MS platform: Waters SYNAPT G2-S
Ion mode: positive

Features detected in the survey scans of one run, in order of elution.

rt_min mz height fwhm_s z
12.16 335.124 1.7e3 34 -
12.16 1056.360 1.3e3 27 -
12.16 159.058 4.8e2 25 -
12.16 1058.365 4.7e2 9 -
12.16 536.664 4.6e2 17 -
12.20 425.317 9.5e2 21 -
12.20 682.559 8.4e2 23 -
12.20 339.226 4.9e2 19 -
12.20 351.098 4.4e2 31 -
12.20 399.278 4.4e2 17 -
12.23 1034.378 1.3e4 23 1
12.23 265.251 5.9e2 34 -
12.23 925.535 4.8e2 17 -
12.26 527.386 8.2e2 25 1
12.26 906.517 5.2e2 36 -
12.26 1078.341 4.9e2 27 -
12.26 427.300 4.9e2 35 -
12.30 603.319 1.9e3 11 1
12.30 625.302 7.3e2 9 -
12.30 893.540 6.4e2 25 -
12.30 844.607 5.6e2 51 -
12.30 881.505 5.6e2 19 -
12.30 936.567 5.2e2 25 -
12.30 883.518 4.6e2 23 -
12.30 830.479 4.4e2 27 -
12.30 329.317 4.3e2 25 -
12.35 566.731 1.4e3 23 -
12.35 365.133 6.0e2 38 -
12.35 267.267 5.8e2 17 -
12.35 805.482 4.7e2 34 -
12.35 150.112 4.5e2 47 -
12.39 1132.448 9.5e2 19 -
12.39 512.413 9.0e2 21 -
12.39 656.506 7.2e2 72 -
12.39 925.514 5.7e2 25 -
12.39 565.309 4.9e2 38 -
12.42 566.726 1.4e3 21 2
12.42 384.235 5.9e2 27 -
12.42 443.332 5.9e2 10 -
12.42 583.316 5.4e2 19 -
12.42 482.403 4.8e2 15 -
12.42 658.472 4.7e2 15 -
12.45 413.289 5.8e2 53 -
12.45 336.127 5.3e2 34 -
12.48 332.330 5.2e3 38 1
12.48 590.473 9.1e2 25 -
12.48 1133.455 6.2e2 17 -
12.48 355.260 4.7e2 45 -
12.52 590.479 1.0e3 121 -
12.52 810.559 4.4e2 15 -
12.52 621.279 4.3e2 27 -
12.57 402.356 1.7e3 23 -
12.57 634.504 6.6e2 55 -
12.57 853.652 5.3e2 19 -
12.57 722.506 4.4e2 19 -
12.61 523.470 2.5e3 88 -
12.61 325.216 6.2e2 15 -
12.61 766.527 5.4e2 40 -
12.61 767.662 4.7e2 17 -
12.61 465.357 4.5e2 27 -
12.64 597.330 3.0e3 15 1
12.64 625.361 5.5e2 40 -
12.64 441.294 5.3e2 28 -
12.64 794.675 4.4e2 25 -
12.67 643.522 7.0e2 34 -
12.67 813.539 6.6e2 23 -
12.67 835.535 4.9e2 28 -
12.71 1020.370 9.6e2 11 -
12.71 678.476 6.0e2 32 -
12.71 284.292 5.8e2 25 -
12.71 943.703 4.8e2 49 -
12.71 853.642 4.5e2 15 -
12.76 284.330 1.3e4 44 1
12.76 604.534 1.2e3 34 -
12.76 910.553 7.9e2 23 -
12.76 591.485 6.7e2 40 -
12.76 510.687 5.6e2 23 -
12.80 630.549 7.2e2 19 -
12.80 859.523 5.6e2 27 -
12.83 341.303 1.6e3 132 -
12.83 391.339 1.1e3 23 -
12.83 601.301 8.4e2 17 -
12.83 521.510 4.9e2 67 -
12.86 579.320 2.7e3 11 1
12.86 573.484 1.6e3 136 -
12.86 927.729 8.5e2 21 -
12.86 187.144 6.2e2 84 -
12.86 413.322 5.6e2 17 -
12.86 350.253 5.1e2 47 -
12.86 906.504 4.7e2 27 -
12.90 324.324 1.6e3 23 -
12.90 427.388 1.4e3 17 -
12.90 283.262 1.3e3 113 1
12.90 457.349 5.5e2 13 -
12.93 594.760 2.3e3 21 2
12.93 1188.514 1.4e3 21 1
12.93 496.417 8.7e2 36 -
12.93 435.366 7.9e2 15 -
12.93 372.343 5.8e2 23 -
12.93 598.489 5.3e2 43 -
12.98 520.506 1.1e3 67 -
12.98 844.611 6.2e2 65 -
12.98 843.510 5.6e2 75 -
12.98 611.500 5.4e2 42 -
12.98 930.737 5.3e2 36 -
12.98 644.490 5.3e2 29 -
12.98 427.305 5.2e2 65 -
12.98 590.423 5.1e2 33 -
12.98 299.259 4.7e2 17 -
12.98 439.342 4.6e2 25 -
12.98 684.536 4.5e2 34 -
13.02 883.509 5.3e2 11 -
13.02 688.517 5.1e2 54 -
13.02 599.462 5.1e2 29 -
13.02 452.391 4.8e2 31 -
13.05 465.355 1.1e3 29 -
13.05 584.468 7.4e2 19 -
13.05 1189.521 6.8e2 29 1
13.05 502.373 6.5e2 29 -
13.05 479.371 6.4e2 10 -
13.05 494.389 6.3e2 25 -
13.05 597.484 6.2e2 71 -
13.05 650.512 6.1e2 46 -
13.05 531.403 6.0e2 65 -
13.05 585.480 5.0e2 17 -
13.05 901.539 4.9e2 8 -
13.05 884.689 4.6e2 19 -
13.05 524.367 4.3e2 27 -
13.05 499.355 4.2e2 38 -
13.05 788.532 4.2e2 23 -
13.08 600.468 1.2e3 35 -
13.08 556.440 8.6e2 40 -
13.08 642.516 6.0e2 55 -
13.08 395.248 6.0e2 19 -
13.08 385.273 5.7e2 54 -
13.08 616.497 5.3e2 40 -
13.08 812.624 4.4e2 27 -
13.12 619.311 8.9e2 13 -
13.12 887.555 8.8e2 74 1
13.12 512.413 8.6e2 25 -
13.12 656.513 8.1e2 17 -
13.12 468.375 6.7e2 34 -
13.12 943.690 6.4e2 25 -
13.12 546.522 6.3e2 27 -
13.12 771.611 5.9e2 17 -
13.12 385.341 5.7e2 94 -
13.12 212.201 5.5e2 57 -
13.12 630.553 5.5e2 13 -
13.12 708.573 5.5e2 48 -
13.12 672.517 4.7e2 11 -
13.12 768.663 4.4e2 38 -
13.12 777.583 4.3e2 15 -
13.12 339.228 4.3e2 25 -
13.15 649.515 2.2e3 75 -
13.15 870.626 6.7e2 59 -
13.15 385.304 6.1e2 36 -
13.15 657.512 5.8e2 36 -
13.21 611.347 7.0e3 13 1
13.21 633.328 2.0e3 19 1
13.21 604.535 1.7e3 106 -
13.21 513.369 1.4e3 13 1
13.21 651.537 1.3e3 21 -
13.21 601.303 9.1e2 13 -
13.21 649.298 6.9e2 13 -
13.21 887.725 4.9e2 42 -
13.21 495.399 4.8e2 19 -
13.24 579.321 2.6e3 11 -
13.24 363.309 9.9e2 25 -
13.24 407.336 8.5e2 25 -
13.24 809.467 6.4e2 33 -
13.24 219.056 6.3e2 134 -
13.24 740.633 5.8e2 94 -
13.24 547.527 5.8e2 19 -
13.24 901.705 5.4e2 65 -
13.24 910.560 5.3e2 17 -
13.24 884.517 4.3e2 15 -
13.27 785.511 5.6e3 88 1
13.27 617.510 1.0e3 71 -
13.27 241.235 9.8e2 48 -
13.27 574.488 8.8e2 50 -
13.27 520.507 8.6e2 40 -
13.27 357.274 8.2e2 96 -
13.27 810.532 6.8e2 13 -
13.27 835.520 6.6e2 47 -
13.27 441.319 5.0e2 55 -
13.27 605.548 4.9e2 27 -
13.27 823.471 4.9e2 35 -
13.27 746.554 4.5e2 10 -
13.27 861.599 4.4e2 69 -
13.31 927.718 9.7e2 42 1
13.31 845.607 8.6e2 8 -
13.31 399.357 7.1e2 59 -
13.31 682.558 5.9e2 44 -
13.31 603.290 5.6e2 19 -
13.31 672.525 5.1e2 32 -
13.31 628.497 4.4e2 25 -
13.34 812.543 1.4e3 11 -
13.34 807.491 8.5e2 21 -
13.34 922.763 6.4e2 42 -
13.34 853.645 5.6e2 27 -
13.34 775.565 5.1e2 25 1
13.34 269.266 5.1e2 50 -
13.38 784.508 1.0e4 88 -
13.38 593.336 5.5e3 11 1
13.38 360.361 2.7e3 15 1
13.38 314.276 1.1e3 98 -
13.38 341.092 1.0e3 80 -
13.38 631.291 8.1e2 13 -
13.38 926.528 6.8e2 44 -
13.38 812.616 6.6e2 54 1
13.38 555.290 5.7e2 59 -
13.38 909.711 4.7e2 52 -
13.38 164.128 4.4e2 129 -
13.43 620.777 1.5e3 13 2
13.43 905.515 8.3e2 11 -
13.43 384.234 6.0e2 59 -
13.43 338.339 5.6e2 27 -
13.43 171.149 5.1e2 73 -
13.43 601.468 4.4e2 52 -
13.46 899.484 1.2e3 27 -
13.46 688.152 1.2e3 50 -
13.46 526.428 7.6e2 38 -
13.46 468.369 5.9e2 15 -
13.46 696.582 5.6e2 13 -
13.46 787.601 5.5e2 15 -
13.46 333.333 4.6e2 17 -
13.50 905.506 1.4e3 29 -
13.50 615.494 9.6e2 36 -
13.50 251.046 8.3e2 29 -
13.50 925.532 8.2e2 40 -
13.50 599.465 8.1e2 83 -
13.50 846.456 7.8e2 45 -
13.50 641.510 6.7e2 65 -
13.50 281.246 5.6e2 84 -
13.50 385.235 5.1e2 18 -
13.53 836.534 1.4e3 11 -
13.53 903.497 9.8e2 29 -
13.53 621.280 7.8e2 52 2
13.53 614.481 7.7e2 48 -
13.53 663.449 5.8e2 79 -
13.57 652.541 8.8e2 13 1
13.57 787.582 7.1e2 109 -
13.57 533.416 4.9e2 25 -
13.57 787.529 4.8e2 21 -
13.57 326.231 4.8e2 73 -
13.62 179.069 6.1e2 36 -
13.62 598.489 6.0e2 38 -
13.66 161.059 1.1e4 36 1
13.66 133.065 3.0e3 36 -
13.66 835.528 8.9e2 29 -
13.66 919.468 7.1e2 73 -
13.66 599.535 5.4e2 63 -
13.66 537.281 5.2e2 83 -
13.66 925.544 4.9e2 21 -
13.66 769.492 4.7e2 25 -
13.66 686.540 4.3e2 27 -
13.69 921.482 8.1e2 58 -
13.69 923.487 5.4e2 25 -
13.69 883.690 5.2e2 29 -
13.72 599.501 1.5e5 87 1
13.72 623.500 1.7e4 117 1
13.72 808.508 1.1e4 99 1
13.72 908.537 1.5e3 19 -
13.72 950.796 6.3e2 65 -
13.72 873.496 5.4e2 18 -
13.72 268.189 5.1e2 92 -
13.72 944.699 5.0e2 102 -
13.72 817.576 5.0e2 48 -
13.72 483.367 5.0e2 34 -
13.72 600.458 4.6e2 25 -
13.72 923.691 4.2e2 50 -
13.76 593.337 3.8e3 11 -
13.76 615.318 2.4e3 11 -
13.76 904.496 7.4e2 57 -
13.76 505.385 7.0e2 111 -
13.76 491.373 6.9e2 18 -
13.76 907.508 6.3e2 25 -
13.76 814.548 4.6e2 50 -
13.76 319.283 4.5e2 23 -
13.79 884.523 9.2e2 56 -
13.79 832.507 8.6e2 27 -
13.79 369.350 8.5e2 50 -
13.79 642.512 6.3e2 38 -
13.79 603.289 5.5e2 34 -
13.79 770.498 5.4e2 15 -
13.79 772.610 5.0e2 111 -
13.85 625.361 6.0e3 19 1
13.85 830.490 2.1e3 65 1
13.85 527.384 9.1e2 15 -
13.85 928.728 8.5e2 21 -
13.85 658.508 8.4e2 34 -
13.85 663.315 8.2e2 36 -
13.85 943.698 6.7e2 40 -
13.85 579.524 6.3e2 75 -
13.85 632.490 5.4e2 40 -
13.85 481.385 5.2e2 20 -
13.85 702.532 5.1e2 50 -
13.85 788.540 5.0e2 20 -
13.88 313.272 3.8e3 94 -
13.88 647.343 3.0e3 21 -
13.88 925.529 1.9e3 18 -
13.88 254.210 1.1e3 135 -
13.88 911.554 9.6e2 48 -
13.88 663.323 9.0e2 21 -
13.88 282.278 8.1e2 50 -
13.88 561.485 7.1e2 52 1
13.88 400.377 6.2e2 77 -
13.88 639.495 6.1e2 36 -
13.88 869.717 5.4e2 38 -
13.88 605.549 5.3e2 54 -
13.88 619.523 4.5e2 33 -
13.88 633.504 4.4e2 65 -
13.88 540.532 4.3e2 48 -
13.91 523.470 2.2e3 45 -
13.91 493.386 2.1e3 90 -
13.91 467.370 1.7e3 88 -
13.91 591.490 1.1e3 63 -
13.91 911.544 9.1e2 41 -
13.91 371.253 6.5e2 92 -
13.91 282.241 5.3e2 65 -
13.91 879.661 4.4e2 57 -
13.91 920.469 4.3e2 33 -
13.95 601.509 1.5e4 96 1
13.95 926.520 1.2e3 46 -
13.95 929.734 9.8e2 65 1
13.95 312.361 8.3e2 38 -
13.95 355.257 7.0e2 41 -
13.95 905.592 6.8e2 47 -
13.95 301.283 6.7e2 164 -
13.95 507.400 6.7e2 41 -
13.95 683.524 6.6e2 75 -
13.95 847.467 6.4e2 71 -
13.95 947.496 6.3e2 67 -
13.95 933.536 5.6e2 47 -
13.98 603.530 3.6e3 100 -
13.98 270.278 1.8e3 34 -
13.98 794.683 1.1e3 65 1
13.98 822.464 9.8e2 71 -
13.98 793.498 9.6e2 32 1
13.98 631.490 6.9e2 81 -
13.98 150.112 5.5e2 85 -
13.98 829.569 5.4e2 36 -
13.98 482.403 5.4e2 50 -
13.98 795.512 4.9e2 29 -
14.02 607.351 5.8e3 14 1
14.02 629.333 2.8e3 14 1
14.02 905.509 1.6e3 38 -
14.02 643.521 1.0e3 44 -
14.02 811.533 9.1e2 19 -
14.02 494.390 8.3e2 43 -
14.02 524.473 8.2e2 48 -
14.02 252.195 7.7e2 84 -
14.02 915.446 5.6e2 50 -
14.02 344.297 5.4e2 88 -
14.02 111.091 4.8e2 44 -
14.02 597.485 4.3e2 27 -
14.07 882.514 8.7e3 71 1
14.07 806.489 2.5e3 81 -
14.07 551.500 9.7e2 46 -
14.07 844.606 8.3e2 38 -
14.07 587.499 7.8e2 54 -
14.07 813.552 6.7e2 25 -
14.07 343.230 4.9e2 29 -
14.07 293.211 4.9e2 36 -
14.07 629.471 4.3e2 23 -
14.07 773.617 4.2e2 21 -
14.10 651.531 2.6e3 63 -
14.10 339.288 2.4e3 48 -
14.10 834.523 2.2e3 52 -
14.10 767.655 1.8e3 75 -
14.10 924.503 1.6e3 38 -
14.10 630.546 1.3e3 41 -
14.10 269.225 1.1e3 77 -
14.10 822.473 7.9e2 21 -
14.10 809.470 7.7e2 42 -
14.10 838.548 7.3e2 27 -
14.10 930.731 6.3e2 16 -
14.10 901.529 5.9e2 27 -
14.10 930.599 5.3e2 36 -
14.10 796.614 5.3e2 36 -
14.10 311.257 5.1e2 63 -
14.10 771.594 4.9e2 20 -
14.10 893.523 4.5e2 21 -
14.14 625.516 5.2e4 42 -
14.14 627.531 3.1e4 110 1
14.14 925.516 2.6e3 41 -
14.14 835.525 1.9e3 19 -
14.14 811.525 1.8e3 52 -
14.14 832.497 1.2e3 18 1
14.14 924.516 1.0e3 21 -
14.14 906.513 8.8e2 41 -
14.14 285.333 8.0e2 40 -
14.14 605.474 7.5e2 43 -
14.14 950.803 7.4e2 23 1
14.14 605.539 7.4e2 49 -
14.14 885.709 6.4e2 29 -
14.14 900.488 6.1e2 21 -
14.14 519.402 5.6e2 85 -
14.14 856.498 5.3e2 30 -
14.14 203.178 4.5e2 18 -
